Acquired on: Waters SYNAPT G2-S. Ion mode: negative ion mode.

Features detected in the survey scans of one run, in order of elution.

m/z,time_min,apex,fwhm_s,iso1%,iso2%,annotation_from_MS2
189.040,1.18,6.1e3,13,-,-,
240.050,1.18,2.4e3,20,-,-,
342.040,1.18,2.0e3,13,-,-,
338.084,1.18,1.9e3,25,32,-,
180.066,1.18,1.9e3,13,-,-,
260.021,1.24,4.2e4,16,-,-,C9H10NO6S-
227.996,1.24,1.3e4,21,12,-,
282.003,1.24,1.1e4,16,14,-,
225.061,1.24,9.1e3,16,-,-,
197.067,1.24,8.8e3,21,-,-,
214.017,1.24,5.1e3,16,-,-,
295.091,1.24,3.6e3,20,25,-,
117.019,1.24,1.5e3,12,-,-,
401.950,1.24,1.1e3,16,-,-,
192.980,1.32,1.3e4,16,-,-,
263.021,1.32,4.0e3,16,-,-,
176.980,1.32,1.9e3,16,-,-,
365.131,1.32,1.7e3,21,21,-,
289.053,1.32,1.0e3,25,-,-,
188.985,1.38,2.9e3,20,-,-,
301.053,1.38,1.8e3,23,-,-,
203.019,1.38,1.6e3,16,-,-,
241.033,1.38,1.5e3,20,-,-,
243.990,1.46,7.7e3,15,-,-,
232.027,1.46,4.9e3,15,-,-,
324.069,1.46,3.8e3,15,-,-,
167.034,1.46,2.3e3,15,-,-,
161.045,1.46,1.5e3,20,-,-,
142.051,1.51,5.5e3,16,-,-,
138.056,1.51,5.0e3,16,-,-,
180.052,1.51,3.7e3,12,-,-,
142.999,1.51,3.2e3,23,-,-,
144.066,1.51,2.3e3,33,-,-,
332.977,1.51,1.9e3,23,-,-,
204.980,1.57,1.1e4,41,8,7,C6H5O6S-
182.045,1.57,8.3e3,28,-,-,
319.064,1.57,7.8e3,15,13,-,
215.102,1.57,6.6e3,15,-,-,
230.048,1.57,3.6e3,15,-,-,
341.045,1.57,1.4e3,15,-,-,
